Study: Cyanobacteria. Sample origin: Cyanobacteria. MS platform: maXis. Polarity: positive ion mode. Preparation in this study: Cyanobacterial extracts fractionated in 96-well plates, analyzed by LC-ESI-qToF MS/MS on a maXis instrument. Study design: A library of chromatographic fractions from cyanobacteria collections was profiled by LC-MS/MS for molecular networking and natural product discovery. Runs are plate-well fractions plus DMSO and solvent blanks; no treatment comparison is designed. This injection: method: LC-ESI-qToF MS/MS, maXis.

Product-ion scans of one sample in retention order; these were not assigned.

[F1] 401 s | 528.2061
strong (>30%): 226.9519 221.0963 526.3479 525.8496 376.2645 478.2842 526.2555 417.6715 433.3268 525.2916 120.0094 306.6673 404.2343 413.7156 460.4278 259.1754 391.1191 479.3380

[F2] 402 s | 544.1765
strong (>30%): 507.5034 498.4776 323.0896 486.2114 498.1178 498.8687 229.1577 499.4956 135.0762 289.1723 342.8559 388.8555 480.4751 507.9860 443.1624 457.1925 541.3387 199.0956 508.6860 365.0432 308.1816 508.3135

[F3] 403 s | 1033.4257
strong (>30%): 528.2839
medium (5-30%): 530.2809 529.2834 531.2823 530.3522 362.9284 301.1893 522.2570 692.7180 270.1528 582.7297 1013.5886 325.1064 533.7581 606.0650 495.2970 531.1820 157.1022 281.2145 508.8250 947.6790
weak (<5%): 226.9488

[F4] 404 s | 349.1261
strong (>30%): 249.1442 313.9868 261.1557 290.0832 220.1566 289.2196 302.1834 275.9830 270.3163 273.1440 219.9230 222.1508 324.1562 204.9218 214.9114 66.9175 235.1305 235.8696 301.1796 329.0364 332.8884 280.8908

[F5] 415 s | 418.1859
strong (>30%): 416.2552 99.0445 320.1627 374.7331 416.3623 416.3908 58.9186 415.2545 283.7158 232.2555 282.9005 350.1565 409.9593 337.1131

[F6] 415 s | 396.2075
strong (>30%): 125.0967 184.1680 177.1267 166.1592
medium (5-30%): 360.2942 159.1153 240.0164 93.0732 95.0844 183.8973 186.2417 230.1314 167.1442 270.1786 292.2323 107.0857 319.1878 282.1426 282.9086 301.2822 149.1294 226.9156

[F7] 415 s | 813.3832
strong (>30%): 418.2480 419.2523 420.2437
medium (5-30%): 421.2481
weak (<5%): 422.2474 413.2092 166.1148

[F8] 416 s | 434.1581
strong (>30%): 322.2664 226.9565 431.2742 390.3008 393.8668 404.9386 301.0062 375.4194 127.1137 229.0792 254.1096 349.9409 430.3740 241.1555 274.1479 307.1831 375.3616 301.2169 350.8796 428.0075 219.2153 149.0955

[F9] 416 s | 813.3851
strong (>30%): 418.2485 419.2501 420.2455
medium (5-30%): 421.2494
weak (<5%): 393.0339 156.1608 147.0807 419.1774 277.0982 565.2328 370.0982 403.2824 207.1097 564.7787 418.4003 129.0686 654.8583 243.9386 383.2212 384.1294 567.8712 294.0793

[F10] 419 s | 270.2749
strong (>30%): 155.1029 251.0476 242.9195 219.2148 171.0730 159.1162 132.9885 233.0596 252.1145 135.0040 167.1447 237.0747 270.2743 201.0993 123.0827 141.0899 267.0759 214.9225 226.1156 117.0669 255.1665 158.9581

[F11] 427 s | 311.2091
strong (>30%): 309.1325 309.1720 199.0925 307.1167 289.1652 237.1364 297.9068 273.9304 202.0093 225.9215 231.0955 309.2045 192.0023
medium (5-30%): 146.0736 170.0389 237.0720 272.8708 278.7236 291.1516

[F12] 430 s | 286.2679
strong (>30%): 284.3307 284.2961 111.1159
medium (5-30%): 137.1376 172.0585 186.0870 271.0789 247.0971 220.1472 218.8941 115.9651 103.0754 220.9393 263.1111 240.2292 244.9652 130.1696 255.2081 239.1416 221.1581 222.9730 109.8484

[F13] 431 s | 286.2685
strong (>30%): 284.3306 220.9335 268.2962 74.9423 266.2971 155.1924
medium (5-30%): 258.1829 146.1169 264.0934 99.1199 111.8998 114.0934 284.2923 269.3062 263.9415 158.9659 225.2162 202.0518 129.0867 241.0350 242.9202 243.1777

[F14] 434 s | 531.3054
strong (>30%): 529.2849 471.3112 302.8942 194.9336 278.2023 263.1274 278.9397 495.8371 507.8332 473.1621 177.1068 231.1046 464.2098 521.0259 269.9531 293.2198 330.9245 391.8708 394.2854 433.6911 487.1548 219.0974

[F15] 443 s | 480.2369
strong (>30%): 478.3098 222.0678 380.2967 371.7802 330.9156 399.0370 444.0207 129.9902 412.8611 231.1618 426.3000 416.1347 463.0438 478.2696 158.9682 269.0936 210.8924 278.8994 227.9478 375.8894 379.1682 420.3270

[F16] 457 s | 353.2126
strong (>30%): 303.1788 220.9338 351.2501 284.9500 172.9972 306.9221 313.0042 288.9189 230.0958 331.2953 233.1364 221.1172 112.0727 115.0970 313.3141 314.0119 335.2640 158.9687 351.2869 97.0664 351.2104 136.9562

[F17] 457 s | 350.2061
strong (>30%): 223.0458 231.1447 172.1424 329.1921 292.7912 105.9727 214.9204 239.2371 313.2612 257.2442 305.1814 315.2120 322.8324 205.1187 310.1239 130.9977

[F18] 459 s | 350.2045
strong (>30%): 295.1932 231.1418 313.2058 223.0507 270.3199 112.0283 131.0163 198.0917 313.2717 287.0108 121.0297
medium (5-30%): 234.1553 282.9159 310.2709 221.2236 296.1924 313.9871

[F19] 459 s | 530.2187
strong (>30%): 477.8363 348.7065 354.2092 457.2354 505.1826 162.9373 261.0273 123.0854 350.2690 252.8774 184.9977 243.1315 491.0328 313.2012 415.2230 492.2771 301.2207 527.1998 203.0320 206.9009 308.1015 226.9460

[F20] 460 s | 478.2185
strong (>30%): 418.2823 425.9852 396.2979 256.0870 302.1783 155.0926 168.0961 243.1503 135.0648 137.0145 365.1920 387.1744 420.2871 237.0818 470.8026 270.9748 455.1530 156.1014

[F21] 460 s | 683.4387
strong (>30%): 353.2668 354.2708
medium (5-30%): 683.4377 515.4097 107.9692 355.2679 349.9453 352.8438 408.1814 599.7578 209.0361 274.9167 354.8427 379.2974 637.1572 357.1518 565.7923 521.1724 335.8254 484.2570 158.9587 263.7901

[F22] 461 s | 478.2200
strong (>30%): 475.3243 418.2665 396.2918 436.1778 235.1339 404.1067 146.0739 459.7794 194.0819 282.9059 432.8800 351.2604 370.2442 252.0996 295.1249 394.8593 469.3571 338.1962 416.3146 379.8905 410.8633 142.0896

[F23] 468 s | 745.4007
strong (>30%): 295.1942 415.2350 313.2058 331.2153 699.5054
medium (5-30%): 700.5078 369.2301 416.2423 433.2474 314.2053 387.2396 370.2324 456.2617 296.1972 332.2202 745.4110 701.5206 349.2208 331.2573 625.4678 177.0123 405.2516

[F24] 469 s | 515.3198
strong (>30%): 350.2575 350.7598
medium (5-30%): 223.0481 295.1945 231.1434 351.2620 387.2414 313.2047 112.0281 131.0026
weak (<5%): 370.7728 331.2133 314.2068 352.2576 388.2448 296.1952

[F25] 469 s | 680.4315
strong (>30%): 353.2675
medium (5-30%): 354.2699 350.2576 515.3965 515.8984 350.7592

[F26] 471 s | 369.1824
strong (>30%): 350.2563 350.7584
medium (5-30%): 331.2129 313.2056 112.0263 351.2570 295.1960 131.0034 223.0485
weak (<5%): 240.1432 299.1037 351.3087 327.0723 231.1376 321.1237 353.9732 296.2042 352.2530 149.0081 287.9284 353.0228 121.0603

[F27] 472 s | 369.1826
strong (>30%): 350.2560 350.7559
medium (5-30%): 131.0022 331.2194 313.2083 359.2531 295.1934 332.2234 347.7298 352.2494 223.0496 351.2650 349.2337 160.9670 351.7566 362.1027 231.1423 296.1958 323.3187 216.0538 112.0256 203.1284

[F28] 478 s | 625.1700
strong (>30%): 547.2313 607.2493 548.2376 566.2493 575.2214 506.2182 474.1940 538.2539 226.9502 476.5760 623.4105 608.2554 424.2144 306.0791 509.2494 238.1125 488.1799 494.6956 313.2789 610.7930 448.2339
medium (5-30%): 446.2643

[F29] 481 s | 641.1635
strong (>30%): 639.2820 554.2431 226.9568 424.2227
medium (5-30%): 505.2231 416.1948 637.2626 561.2493 563.2413 562.2568 409.2314 639.3918 485.2471 623.2439 495.2401 237.0971 369.1198 639.3397 99.0844 607.3648 419.8873 515.4096

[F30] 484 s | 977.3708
strong (>30%): 647.2480
medium (5-30%): 648.2533 649.2545 226.9541 615.2370 709.0983 158.9637 587.2382 415.8844 269.1336 335.1037 216.9264 615.1989 651.3249 415.1826 619.2466 648.3572 616.2197 649.4775 634.0515 646.5344 891.5578

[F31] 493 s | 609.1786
strong (>30%): 515.2435 559.2346 477.2331 550.2581 549.2411 591.2589 531.2351 607.2632 485.2302 279.1993 532.2430 486.1984 226.9520 277.1794 521.2474 498.3090 476.2199 577.2452 551.2427 560.2406 592.2584 504.2599

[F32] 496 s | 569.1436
strong (>30%): 209.1067 498.9263 235.1336 430.9165 273.7528 260.8857 538.2316 313.1974 503.2249 506.8250 457.1669 416.8462 353.2620 427.8553 226.9484

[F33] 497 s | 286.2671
strong (>30%): 284.2935 142.9519 236.1325 283.9274 125.1292 265.9030 159.1266 247.9051 268.2964 144.1003 207.1727 147.9969 219.9378 252.0835 284.3409 231.1713 231.2470 267.1260 154.0345 261.9056 220.9388

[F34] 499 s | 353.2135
strong (>30%): 331.3029 351.2887 125.1360 262.8857 305.0004 245.2335 287.1609 321.0897 219.9851 337.2086 288.9290 227.1319 113.0776 163.1507 232.9236 300.9167 220.9375 286.9500 239.1960 332.3116 334.2588
medium (5-30%): 281.9526

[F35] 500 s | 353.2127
strong (>30%): 331.2988 332.3020 239.1542 333.2371 351.2887 295.2271 350.2314 335.7629 351.1519 239.2065 310.9160 140.1416 249.0846 342.2702 165.1725 220.9336 225.1746 243.0940 313.2971 313.1411 289.8935 275.8872

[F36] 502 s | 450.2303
strong (>30%): 339.2843 368.2942 314.8404 174.8549 419.1703 448.3043 235.1303 264.9351 381.1707 428.1760 243.9291 340.2964 370.0634
medium (5-30%): 379.9129 240.1613 360.8790 330.9303 401.2705 369.1299 243.9540 331.2091 403.1462

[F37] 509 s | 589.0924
strong (>30%): 587.1819
medium (5-30%): 271.1042 551.2065 517.2156 553.2127 284.1219 261.1332 160.1197 553.1835 585.3170 515.2310 579.0462 465.2355
weak (<5%): 159.1191 568.2888 254.0970 397.2430 442.8524 477.0185 587.4109 243.9418 327.9437

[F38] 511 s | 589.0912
strong (>30%): 587.1825
medium (5-30%): 587.4170 551.2145 517.2291 555.3659 285.1767 491.1216 585.4145 305.1608 277.2181 522.0317 317.2045 392.1516 430.9242 263.1346 283.1023 553.2068 554.1953 516.2778 439.2091 587.3645 434.2353

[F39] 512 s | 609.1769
strong (>30%): 549.2469 550.2470 435.2396
medium (5-30%): 200.9507 457.2659 546.1752 196.0443 473.0900 577.8127 433.2077 465.2408 545.1989 308.8989 476.9153 523.2693 305.1366 508.2317 539.3138 257.1136 434.2023 185.1577 501.2461

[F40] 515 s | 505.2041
strong (>30%): 503.3587 471.3023 470.3052 150.9779 155.1061 457.7767 233.0941 288.9206 149.1373 236.1371 315.1558 503.4345 255.1645 272.1261 316.8857 194.1154 501.3798 278.2065 184.8870 358.1984 158.9664 219.1010

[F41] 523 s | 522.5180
strong (>30%): 428.2923 163.0898 481.5106 202.1002 476.8973 181.1956 273.1410 308.0771 165.1292 494.3679 199.1294 358.1452 435.2100 437.1925 306.8942 339.2144 391.3005 153.1271 225.0972 384.8479 301.9154 320.8617

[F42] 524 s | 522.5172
strong (>30%): 288.9220 498.4954 485.3210 226.9519 413.0399 408.7625 452.2997 480.7375 489.2966 497.9002 270.3201 221.1791 428.4484 315.2258 336.8432 427.9172 305.2645 429.2561 374.0020 404.9027 455.2416 519.8389

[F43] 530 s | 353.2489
strong (>30%): 220.9380 331.3008 250.9064 285.1459 322.2638 288.9227 166.0997 331.2567 335.0523 165.1598 214.9581 313.9023 139.0741 218.1766 328.8164 351.2111 160.1348 191.1789 249.9207 322.8893 113.0797 261.0975

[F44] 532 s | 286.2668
strong (>30%): 284.2922
medium (5-30%): 284.3367 264.0579 220.9659 222.1270 222.9017 111.1160 216.8967 242.8457 284.1955 140.1530 149.1344 220.9333 191.1045 201.1815 218.9177 258.8997 221.0221 266.2516 205.0983

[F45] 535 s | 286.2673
strong (>30%): 220.9332 284.2951 284.3288 113.0648 231.2741 246.1179 151.0139 147.9968
medium (5-30%): 147.0059 128.9511 217.8972 286.2658 276.0656 164.1586 225.1446

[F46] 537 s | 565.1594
strong (>30%): 521.2559 226.9536 537.2559 504.2448 430.9096 561.3882 477.2203 492.2196 421.2312 493.2601 452.2236 488.2228 465.2180 538.2406 477.2723 505.2421 158.9667 501.2285 475.2943 342.6825 453.2127 522.2594

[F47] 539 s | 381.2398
strong (>30%): 109.1000 305.1740 95.0418 319.2379 353.8831 379.1805
medium (5-30%): 93.9720 378.2936 379.2425 295.1621 107.9669 347.0211 137.1261 324.0918 331.2094 340.8726 347.7369 175.9541 304.1320 129.0664 266.9016 175.1104

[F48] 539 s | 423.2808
strong (>30%): 220.9364 295.1882 348.1341 357.1437 353.2881 295.2408 258.8038 385.2419 389.0399 421.2275 401.7852
medium (5-30%): 288.9217

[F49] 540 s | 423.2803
strong (>30%): 288.9260 353.2677 353.3018 357.1472 421.2249 147.1241 301.8802 237.8755 331.2165 397.8021 285.0045 220.9318 177.1597 216.9225 221.0280 244.8718 271.2691 355.3105 364.1803 364.3626 124.0784 320.1236

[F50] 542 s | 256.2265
strong (>30%): 86.1089 230.8685 186.1276 126.9454 241.0317 224.2227 115.0753 159.9659 177.1146 254.2521 133.0988 164.1508 199.0054 231.2104 233.8686 213.9171 214.9140

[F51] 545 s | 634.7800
strong (>30%): 579.2650 535.2607 552.2748 503.2458 422.2474 561.2544 507.2728 621.2684 452.2252 226.9473 466.2453 492.2097 465.2255 362.9282 498.8987 400.1988 421.2320 543.2378 537.2452 362.9620 449.2355 214.0368

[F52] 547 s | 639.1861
strong (>30%): 535.2684 552.2692 579.2546 507.2737 451.2117 503.2440 553.2710 508.2792 466.2325 580.2632 492.2155 621.2703 465.2256 551.2619
medium (5-30%): 562.2561 421.2376 452.2181 536.2730 504.2488 537.2517 554.2798 595.2852

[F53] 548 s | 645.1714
strong (>30%): 642.2935 627.2507 586.2506 585.2498 521.1928 613.2333 614.2413 641.2838 596.2465 348.1782 539.2736 564.2689 583.0795 540.7360 605.2768 482.2257 226.9575 301.1544 595.2383 542.2213 642.9248 444.8599

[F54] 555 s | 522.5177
strong (>30%): 479.2565 320.8621 480.2628 231.1956 519.5193 489.3238 498.4998 508.4257 228.2278 510.3390 249.0343 296.7439 480.9120 317.9025 388.8560 268.9995 174.1585 519.3606 271.9285 305.8384 270.3145 381.3226

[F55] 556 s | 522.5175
strong (>30%): 515.5080 456.8433 235.1396 252.8869 254.2903 302.1777 203.1139 228.9527 320.8790 502.4330 365.2330 377.8137 488.3810 496.0011 432.7923 455.2369 465.0892 520.7943 412.9021 270.2737 476.9617 144.9789

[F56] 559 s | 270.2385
strong (>30%): 268.2656 233.0632 189.0661 210.7946 228.1526 233.1909 243.0569 97.0604 209.1452 176.9799 211.1328
medium (5-30%): 234.1887 251.0861 217.1197 246.0818

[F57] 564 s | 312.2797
strong (>30%): 310.1309 277.9765 310.3070 288.8640 203.0939 310.2072 270.2899 182.0588 307.9856 139.9295 201.1136 216.0387 253.1902 160.9667 228.2094 207.1381 158.9608 199.1402 200.8569 271.2952 295.1960

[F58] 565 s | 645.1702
strong (>30%): 642.4197 642.9229
medium (5-30%): 643.4175 158.9627 226.9511 585.2446 627.2690 522.2670 289.9612 641.9408 304.8960 641.4391 129.9882 372.1608 203.1707 258.1255 356.2980 371.1595 127.0218 575.4889 277.1778 381.2953

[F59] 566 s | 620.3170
strong (>30%): 605.2721 545.2551 573.2475
medium (5-30%): 546.2573 564.2679 563.2596 606.2789 618.4305 591.2607 574.2551 617.4293 340.1786 605.1785 433.1320 462.2100 603.1047 617.8550 499.2152 536.2637 544.2733 537.2256 565.2566

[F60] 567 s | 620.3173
strong (>30%): 545.2542 605.2742 573.2524
medium (5-30%): 606.2781 618.4400 546.2551 494.8188 226.9479 591.2524 617.4310 460.2209 574.2476 422.2442 459.2201 545.3092 533.3398 337.1902 223.2408 254.1509 294.9571 566.8997 577.0846

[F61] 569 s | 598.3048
strong (>30%): 430.9136 472.2969 227.9511 336.9380 530.7736 386.3752 235.1335 199.1432 324.9018 139.0694 595.9197 551.2686 379.9247 474.3273 226.9545 406.3694 595.3794
medium (5-30%): 596.3740

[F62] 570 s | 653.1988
strong (>30%): 566.2848 567.2920 479.2427 551.2673 565.2786 620.9135 226.9514 561.2413 568.2949 502.2459
medium (5-30%): 593.2733 537.2403 491.2140 651.5009 620.4091 475.2187 578.2847 537.2723 204.0595 534.2534 246.1191 480.2466

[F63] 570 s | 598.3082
strong (>30%): 226.9507 596.5905 595.9204 371.2130 461.2743 402.7989 158.9659 409.9032 164.9219 189.1673 331.2274 457.3241 463.8841 249.1504 596.4175 307.0645 185.8835
